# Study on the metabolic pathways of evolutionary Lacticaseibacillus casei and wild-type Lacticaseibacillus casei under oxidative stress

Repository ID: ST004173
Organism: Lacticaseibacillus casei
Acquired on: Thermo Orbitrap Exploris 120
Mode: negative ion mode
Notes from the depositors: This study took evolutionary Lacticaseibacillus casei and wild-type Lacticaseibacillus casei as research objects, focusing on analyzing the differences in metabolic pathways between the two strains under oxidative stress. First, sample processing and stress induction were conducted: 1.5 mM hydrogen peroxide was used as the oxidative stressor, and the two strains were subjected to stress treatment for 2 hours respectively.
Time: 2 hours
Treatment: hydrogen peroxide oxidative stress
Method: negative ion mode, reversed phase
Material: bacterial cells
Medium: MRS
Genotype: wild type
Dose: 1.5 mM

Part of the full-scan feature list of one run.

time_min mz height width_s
0.03 89.024 1.7e7 4
0.07 89.024 1.7e7 2
0.09 87.009 4.3e6 8
0.17 75.009 3.4e6 2
0.22 89.024 1.7e7 3
0.24 88.988 4.5e6 17
0.27 89.024 1.7e7 3
0.27 87.009 4.4e6 9
0.29 89.024 1.6e7 2
0.33 89.024 1.7e7 3
0.45 87.009 4.0e6 3
0.51 262.930 3.5e6 3
0.52 402.917 1.6e7 2
0.52 386.939 9.7e6 2
0.52 516.897 5.0e6 2
0.52 387.940 4.4e6 2
0.52 532.875 4.3e6 2
0.52 388.937 4.1e6 2
0.52 272.959 4.9e7 3
0.52 158.979 3.8e7 3
0.52 288.936 3.2e7 3
0.52 418.894 7.6e6 2
0.53 174.956 2.9e7 3
0.53 303.912 1.1e7 2
0.53 304.914 7.9e6 2
0.53 189.932 4.4e6 3
0.53 319.890 3.6e6 2
0.53 259.079 8.8e6 1
0.53 373.059 4.0e6 1
0.54 226.966 9.7e6 1
0.54 307.151 9.3e6 2
0.54 242.944 4.3e6 1
0.55 294.954 5.3e6 1
0.55 362.941 5.3e6 1
0.55 154.062 5.1e6 4
0.55 375.138 3.9e6 3
0.56 445.054 4.9e6 3
0.56 213.086 3.4e6 3
0.57 222.050 7.1e6 3
0.57 588.898 3.6e6 2
0.58 248.960 5.1e7 3
0.58 316.948 3.6e7 2
0.58 332.922 2.7e7 2
0.58 400.909 2.1e7 2
0.58 468.897 2.1e7 2
0.58 484.871 1.8e7 2
0.58 180.973 1.7e7 3
0.58 384.935 1.6e7 3
0.58 536.884 1.5e7 2
0.58 552.858 1.4e7 2
0.58 416.883 1.3e7 2
0.58 452.923 1.1e7 3
0.58 620.846 1.1e7 2
0.58 604.872 9.9e6 2
0.58 688.833 7.7e6 2
0.58 377.067 7.6e6 3
0.58 704.807 6.4e6 2
0.58 461.028 6.3e6 3
0.58 756.821 6.0e6 2
0.58 529.016 5.7e6 3
0.58 520.910 5.6e6 2
0.58 772.795 5.5e6 2
0.58 672.859 4.7e6 2
0.58 597.003 4.5e6 2
0.58 612.977 3.9e6 2
0.58 112.986 1.5e8 3
0.58 241.092 2.7e7 3
0.58 264.934 2.2e7 2
0.58 348.896 1.2e7 2
0.58 309.079 1.0e7 3
0.58 568.832 8.3e6 2
0.58 636.820 7.9e6 2
0.58 500.845 7.9e6 2
0.58 393.040 6.6e6 3
0.58 432.857 4.2e6 2
0.58 544.990 3.9e6 2
0.58 720.781 3.8e6 2
0.59 173.104 2.3e7 4
0.59 128.960 1.5e7 2
0.59 257.066 5.9e6 2
0.59 325.053 5.1e6 3
0.59 280.908 4.7e6 2
0.59 196.947 3.9e6 2
0.59 338.888 8.8e6 1
0.59 406.875 5.1e6 1
0.59 354.862 4.9e6 1
0.59 422.849 4.7e6 1
0.59 490.837 3.9e6 1
0.59 474.863 3.6e6 1
0.60 270.900 1.0e7 1
0.60 254.926 1.0e7 1
0.60 172.023 8.7e6 1
0.60 232.945 6.8e6 2
0.60 322.914 5.7e6 1
0.60 199.034 5.2e6 1
0.60 224.078 3.9e6 3
0.60 164.957 2.1e7 1
0.60 180.931 4.5e6 1
0.60 293.063 4.1e6 1
0.60 300.890 3.9e6 1
0.60 284.099 4.7e7 1
0.60 104.035 4.0e7 1
0.60 298.114 3.5e7 1
0.60 118.051 2.5e7 1
0.60 131.046 1.9e7 1
0.60 311.110 1.4e7 1
0.60 284.916 7.5e6 1
0.60 251.989 7.3e6 1
0.60 223.994 4.8e6 1
0.60 271.081 3.8e6 1
0.60 251.005 3.8e6 1
0.60 391.040 3.5e6 1
0.61 132.030 1.2e8 1
0.61 216.928 2.9e7 1
0.61 336.887 1.2e7 1
0.61 198.918 9.0e6 1
0.61 434.864 8.6e6 1
0.61 266.005 6.7e6 1
0.61 214.049 6.6e6 2
0.61 232.902 5.7e6 2
0.61 450.838 5.7e6 1
0.61 412.966 5.5e6 1
0.61 352.861 5.4e6 1
0.61 266.088 4.6e6 1
0.61 312.094 4.6e6 1
0.61 302.101 4.5e6 1
0.61 146.046 1.3e8 2
0.61 78.959 4.3e7 1
0.61 314.905 3.7e7 1
0.61 89.024 3.0e7 2
0.61 412.882 2.3e7 2
0.61 396.992 1.7e7 2
0.61 354.072 1.1e7 2
0.61 230.007 9.2e6 2
0.61 330.879 7.8e6 2
0.61 326.109 7.6e6 2
0.61 428.856 6.2e6 4
0.61 532.841 6.2e6 1
0.61 189.052 5.7e6 2
0.61 467.035 5.5e6 1
0.61 334.054 5.5e6 1
0.61 510.859 4.7e6 2
0.61 364.065 4.2e6 2
0.61 548.815 4.2e6 1
0.61 88.040 4.0e6 2
0.61 344.102 3.6e6 2
0.62 244.023 3.8e7 2
0.62 167.997 1.4e7 3
0.62 348.070 1.4e7 2
0.62 294.083 6.4e6 2
0.62 452.049 5.1e6 2
0.62 550.026 4.1e6 2
0.62 277.033 7.3e8 3
0.62 438.102 3.0e7 2
0.62 763.191 1.1e7 3
0.62 375.010 5.8e6 3
0.62 376.101 5.2e6 2
0.62 158.925 4.7e6 4
0.62 457.096 3.9e6 2
0.63 536.079 1.3e7 2
0.63 259.022 9.3e6 3
0.63 861.168 3.6e6 3
0.63 131.035 3.6e6 8
0.63 195.051 6.2e8 3
0.63 215.033 4.5e8 4
0.63 96.970 4.2e8 4
0.63 176.936 1.6e8 4
0.63 225.062 5.3e7 5
0.63 78.959 4.5e7 2
0.63 119.035 1.4e7 4
0.63 308.099 1.0e7 3
0.63 113.024 9.5e6 5
0.63 143.035 6.3e6 4
0.63 129.019 6.2e6 3
0.63 378.080 6.0e6 2
0.63 330.050 5.2e6 5
0.63 362.086 4.0e6 3
0.64 194.946 3.2e8 4
0.64 165.040 1.3e8 3
0.64 179.056 9.4e7 6
0.64 293.028 3.4e7 3
0.64 209.030 2.0e7 3
0.64 601.139 1.9e7 3
0.64 406.076 1.3e7 3
0.64 161.046 1.2e7 15
0.64 507.979 8.1e6 2
0.64 699.116 8.1e6 3
0.64 391.110 7.0e6 2
0.64 361.098 5.0e6 2
0.64 356.999 3.6e6 3
0.64 203.067 1.4e7 2
0.64 390.900 9.5e6 3
0.64 101.024 8.3e6 5
0.64 398.098 8.3e6 2
0.65 292.923 6.7e7 4
0.65 399.095 3.4e7 2
0.65 383.100 1.6e7 2
0.65 263.017 1.5e7 3
0.65 354.061 1.2e7 4
0.65 223.046 8.8e6 2
0.65 71.014 8.4e6 4
0.65 368.088 8.2e6 2
0.65 275.017 6.6e6 4
0.65 382.104 4.6e6 2
0.65 98.974 3.6e6 4
0.65 301.044 3.6e6 2
0.65 439.086 9.5e7 2
0.65 369.084 3.1e7 2
0.65 353.089 1.1e7 2
0.66 537.063 4.8e7 2
0.66 135.030 3.3e7 3
0.66 339.074 1.5e7 2
0.66 132.946 1.4e7 2
0.66 278.010 1.2e7 2
0.66 635.040 8.4e6 2
0.66 387.114 7.7e6 3
0.66 233.007 5.5e6 2
0.66 397.079 5.4e6 2
0.66 657.022 4.8e6 2
0.66 402.010 4.6e6 2
0.66 338.078 4.3e6 2
0.66 300.040 4.3e6 3
0.66 377.085 3.1e7 2
0.66 180.034 6.2e6 2
0.66 195.992 6.1e6 3
0.66 367.069 4.6e6 2
0.66 559.045 4.0e6 2
0.66 94.981 3.8e6 3
0.67 245.043 8.5e6 3
0.67 163.025 7.1e6 3
0.67 134.943 5.5e6 3
0.67 309.063 4.5e6 2
0.67 226.003 4.1e6 3
0.67 337.058 4.0e6 2
0.67 210.008 3.9e6 3
0.67 213.017 3.8e6 3
0.67 149.009 2.1e7 2
0.67 96.973 5.6e6 5
0.67 118.999 3.9e6 3
0.67 195.811 3.6e6 2
0.67 197.808 4.6e6 1
0.68 421.006 5.4e6 1
0.68 372.083 3.6e6 1
0.68 105.019 3.2e7 2
0.68 323.029 1.3e7 2
0.68 149.046 1.2e7 2
0.68 274.104 1.1e7 2
0.68 88.988 5.6e6 3
0.68 216.919 5.2e6 2
0.69 207.015 3.3e7 3
0.69 322.045 1.8e7 2
0.69 420.023 5.3e6 1
0.69 444.034 5.3e6 1
0.69 252.072 3.4e6 1
0.69 75.009 6.9e6 3
0.70 216.099 3.9e6 2
0.70 260.089 3.6e6 2
0.70 193.035 4.3e7 2
0.70 346.056 1.4e7 3
0.70 278.125 9.8e6 2
0.70 75.009 9.7e6 1
0.70 231.099 5.0e6 2
0.70 376.103 3.6e6 3
0.71 133.014 3.9e7 3
0.71 119.035 9.4e6 5
0.71 362.051 7.0e6 2
0.71 185.057 5.3e6 3
0.71 215.067 5.0e6 2
0.71 242.078 4.0e6 2
0.71 572.232 4.0e6 2
0.71 144.030 3.7e6 2
0.72 75.009 7.1e6 4
0.73 101.024 6.5e6 4
0.73 112.986 3.7e6 2
0.74 103.004 4.1e6 3
0.75 277.033 3.3e7 4
0.75 216.919 1.2e7 3
0.75 101.024 6.3e6 4
0.75 164.948 3.8e6 4
0.75 277.024 8.7e6 4
0.76 439.075 4.9e6 4
0.76 96.960 3.0e8 6
0.76 194.937 1.2e7 4
0.76 78.959 9.9e6 5
0.77 194.928 2.4e7 4
0.77 216.910 2.3e7 4
0.77 232.884 6.1e6 5
0.78 119.035 6.6e6 5
0.79 288.987 2.3e7 4
0.79 71.014 3.9e6 10
0.79 191.020 5.4e8 6
0.79 111.009 2.9e7 6
0.79 310.969 1.2e7 5
0.79 240.018 1.0e7 5
0.80 173.009 8.1e6 7
0.81 87.009 6.4e6 6
0.81 75.009 5.4e6 3
0.81 323.029 1.8e7 3
0.81 420.994 4.8e6 3
0.81 515.056 3.7e6 3
0.82 98.956 8.2e6 2
0.82 75.009 6.4e6 3
0.83 89.024 5.1e7 13
0.84 133.014 5.5e6 5
0.85 90.028 9.7e6 2
0.85 208.974 4.1e6 4
0.86 89.024 2.9e8 2
0.86 128.035 4.2e6 1
0.86 269.088 2.7e7 3
0.87 201.038 4.2e6 3
0.87 96.970 3.0e7 4
0.88 88.988 4.1e6 5
0.90 308.099 3.6e6 4
0.91 103.004 1.1e7 3
0.91 87.009 5.5e6 1
0.92 322.045 1.5e7 2
0.92 346.056 2.0e7 3
0.93 242.078 3.7e6 1
0.94 362.051 2.8e7 3
0.94 305.018 1.9e7 2
0.94 460.017 3.5e6 2
0.94 323.029 4.5e7 2
0.94 629.053 4.8e6 1
0.94 670.092 4.6e6 2
0.94 444.022 3.6e6 2
0.94 420.997 3.6e6 2
0.94 709.114 3.4e6 2
0.95 191.020 3.1e9 2
0.95 111.009 1.6e8 2
0.95 515.056 9.8e7 2
0.95 554.078 5.7e7 2
0.95 538.083 4.8e7 2
0.95 173.009 4.4e7 2
0.95 497.045 1.6e7 2
0.95 129.019 9.5e6 2
0.95 189.004 7.6e6 4
0.95 686.087 6.6e6 1
0.95 119.035 5.1e6 2
0.95 647.064 4.5e6 1
0.95 130.999 4.2e6 2
0.95 89.024 1.2e9 2
0.95 87.009 1.5e7 3
0.95 85.030 4.1e6 2
0.96 435.958 6.5e6 3
0.96 288.987 9.1e6 3
0.96 405.028 1.2e7 3
0.96 536.067 7.9e6 2
0.96 421.003 3.7e6 1
0.98 96.960 3.1e7 7
0.98 342.044 4.9e6 3
0.98 128.035 3.8e8 2
0.98 257.078 2.6e7 2
0.98 226.012 8.0e6 3
0.99 308.099 2.6e7 3
0.99 279.060 7.5e6 2
0.99 473.083 4.6e6 3
0.99 372.105 5.9e7 2
0.99 341.029 4.1e6 2
0.99 341.039 4.0e6 2
1.00 133.051 4.2e7 2
1.00 279.039 5.9e6 2
1.00 377.120 4.2e6 2
1.01 89.024 2.6e8 6
1.01 243.062 2.1e7 3
1.01 96.970 1.3e7 4
1.01 289.068 8.7e6 3
1.01 116.035 7.2e6 2
1.01 333.094 4.8e6 3
1.01 225.062 7.8e6 30
1.02 344.040 3.4e7 4
1.02 342.119 5.3e6 5
1.02 177.040 6.6e6 5
1.03 101.024 4.2e6 1
1.03 346.056 9.9e6 3
1.03 75.009 5.0e6 3
1.03 188.056 7.1e6 3
1.03 321.049 4.0e6 5
1.05 244.130 3.6e6 2
1.05 87.009 7.8e6 4
1.05 428.179 4.9e6 2
1.06 540.171 6.8e6 2
1.06 245.114 4.8e6 2
1.06 180.067 2.7e7 2
1.06 229.083 1.1e7 2
1.06 572.232 7.0e6 2
1.06 383.122 3.9e6 2
1.06 360.130 3.4e6 2
1.07 199.072 1.1e7 2
1.07 687.259 5.1e6 3
1.08 314.099 3.4e6 3
1.08 257.078 2.8e7 2
1.08 313.152 4.9e6 2
1.08 75.009 4.7e6 10
1.09 173.009 1.3e7 5
1.09 101.024 4.3e6 2
1.10 89.024 1.7e8 6
1.10 362.051 1.4e7 3
1.10 488.200 6.1e6 2
1.10 219.078 5.7e6 2
1.10 575.232 5.9e6 2
